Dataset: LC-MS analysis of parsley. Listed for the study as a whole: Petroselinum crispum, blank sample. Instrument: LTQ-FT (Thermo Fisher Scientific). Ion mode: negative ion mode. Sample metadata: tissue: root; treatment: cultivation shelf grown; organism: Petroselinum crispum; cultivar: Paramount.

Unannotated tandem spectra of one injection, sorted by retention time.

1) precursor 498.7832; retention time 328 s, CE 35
352.802|100.0
190.869|30.1
409.009|15.4
452.849|13.8
262.961|11.9
378.211|11.4
452.238|11.2
475.785|10.3
261.053|4.4
480.854|3.3
408.007|2.8
382.018|2.3
455.051|2.1
367.319|2.0
341.111|1.9
479.689|1.7
421.887|1.6
400.225|1.4
406.696|1.4

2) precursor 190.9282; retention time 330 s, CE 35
146.843|100.0

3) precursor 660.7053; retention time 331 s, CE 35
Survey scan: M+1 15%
352.926|100.0
616.362|19.9
614.543|17.7
218.920|14.0
262.771|11.3
625.098|9.3
578.046|7.4
570.812|6.8
576.613|4.9
615.166|4.2
546.301|4.1
554.734|3.7
507.178|3.5
527.080|3.4
525.054|3.2
627.308|2.6
530.346|2.3
544.282|1.6

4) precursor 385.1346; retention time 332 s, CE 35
339.122|100.0
340.941|10.2
366.994|4.7
339.955|3.5
354.851|2.4
297.040|2.2
322.916|1.5
348.942|1.3
306.313|1.1

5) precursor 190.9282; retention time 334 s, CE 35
146.856|100.0
163.030|1.4
110.943|1.4

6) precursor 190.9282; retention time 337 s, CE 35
146.944|100.0

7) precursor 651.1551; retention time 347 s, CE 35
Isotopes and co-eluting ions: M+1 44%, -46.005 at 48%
627.710|100.0
602.981|42.8
605.199|42.5
632.968|25.4
560.802|24.7
583.828|19.3
619.579|18.3
540.805|17.3
523.555|14.5
502.797|14.4
562.836|14.2
605.935|13.3
607.802|10.4
609.420|9.8
343.378|6.4
410.382|4.7

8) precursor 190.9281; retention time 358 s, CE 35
146.832|100.0
102.845|1.2

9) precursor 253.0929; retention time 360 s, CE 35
206.965|100.0
208.910|16.7
234.907|6.9
210.095|4.2
123.093|2.4
148.928|2.4
164.824|2.3
163.022|2.1
179.054|1.4
207.940|1.2

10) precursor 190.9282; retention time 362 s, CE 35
146.936|100.0
110.983|1.4

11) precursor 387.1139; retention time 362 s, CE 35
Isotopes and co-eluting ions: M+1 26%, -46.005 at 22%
341.075|100.0
368.912|6.0

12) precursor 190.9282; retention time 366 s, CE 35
146.850|100.0
110.832|1.1

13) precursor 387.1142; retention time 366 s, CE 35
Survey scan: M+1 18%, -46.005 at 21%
341.156|100.0
368.681|3.1
241.934|1.5
342.952|1.4

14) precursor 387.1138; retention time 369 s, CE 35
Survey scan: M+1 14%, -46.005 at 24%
341.130|100.0
368.833|2.0
315.994|1.9

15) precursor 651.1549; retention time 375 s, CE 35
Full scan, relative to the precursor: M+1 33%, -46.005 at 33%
604.885|100.0
548.729|64.0
607.191|59.2
601.646|58.3
605.555|50.0
577.696|43.2
576.978|38.1
632.909|19.9
561.020|12.0
504.987|11.4
562.688|9.1
614.583|8.5

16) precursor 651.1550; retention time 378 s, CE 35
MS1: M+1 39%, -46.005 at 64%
605.069|100.0
598.698|58.0
607.520|52.2
633.390|45.8
543.101|30.7
563.623|30.7
606.480|29.6
615.038|26.2
505.904|25.1
566.309|24.1
558.814|22.8
504.877|22.4
591.382|14.7
478.971|13.2
590.070|7.9
628.788|7.7

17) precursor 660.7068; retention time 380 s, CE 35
353.002|100.0
570.680|16.7
262.858|11.5
651.156|11.5
614.565|7.9
637.237|6.6
641.879|6.5
264.914|5.0
219.060|4.1
522.097|2.2
378.061|2.1
341.161|1.8
332.197|1.7

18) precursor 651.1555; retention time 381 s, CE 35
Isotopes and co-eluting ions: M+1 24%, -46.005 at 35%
606.045|100.0
560.617|42.2
620.653|40.3
607.949|37.6
562.983|25.7
619.672|19.3
605.137|18.9
504.966|18.8
632.806|13.3
588.838|13.2
577.708|13.0
616.297|9.4
604.534|6.1
606.855|4.9
517.952|3.0

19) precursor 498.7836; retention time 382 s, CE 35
352.958|100.0
477.252|19.6
190.961|17.5
408.802|15.2
453.115|14.4
452.420|13.0
411.475|11.0
307.864|9.1
481.057|8.0
147.121|7.2
381.065|5.5
455.235|4.5
350.847|4.0
335.327|3.3
218.911|3.1
441.845|3.0
413.809|2.9
368.899|2.7
484.747|2.6
436.805|1.8
364.991|1.8
336.934|1.1

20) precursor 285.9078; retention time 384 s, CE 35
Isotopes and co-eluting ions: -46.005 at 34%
239.970|100.0
242.008|6.8
267.995|1.7
198.072|1.6
229.788|1.6
228.022|1.1

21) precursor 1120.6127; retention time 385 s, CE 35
902.435|100.0
1075.224|86.9
1056.303|72.9
928.585|16.5

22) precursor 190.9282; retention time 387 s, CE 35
146.929|100.0
162.941|1.3
110.956|1.2

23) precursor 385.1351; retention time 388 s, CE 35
339.180|100.0
340.977|5.5
294.884|3.3
366.887|2.4
275.175|2.1
361.852|1.4
367.751|1.1
335.035|1.0
336.838|1.0

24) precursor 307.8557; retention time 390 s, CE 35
263.823|100.0
262.052|4.3
260.963|2.0

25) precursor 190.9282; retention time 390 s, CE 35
146.837|100.0
102.901|1.0

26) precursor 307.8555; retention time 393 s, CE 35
263.864|100.0
217.813|3.1
261.325|3.0
262.016|2.7
219.976|2.1
127.943|1.7
235.981|1.6

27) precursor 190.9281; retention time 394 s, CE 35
146.848|100.0

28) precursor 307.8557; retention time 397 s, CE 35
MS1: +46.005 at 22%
263.828|100.0
261.164|3.1
261.952|2.7
191.135|1.2
219.804|1.0

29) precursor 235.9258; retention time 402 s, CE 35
145.915|100.0
192.004|13.1
174.105|1.0

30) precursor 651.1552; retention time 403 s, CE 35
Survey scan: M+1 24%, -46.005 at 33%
627.734|100.0
642.189|82.6
605.212|57.0
615.192|53.9
562.590|41.1
607.148|36.5
607.763|36.2
560.806|32.8
505.160|19.1
634.341|18.2
596.232|15.7
469.139|14.8
590.538|14.7
489.137|6.4
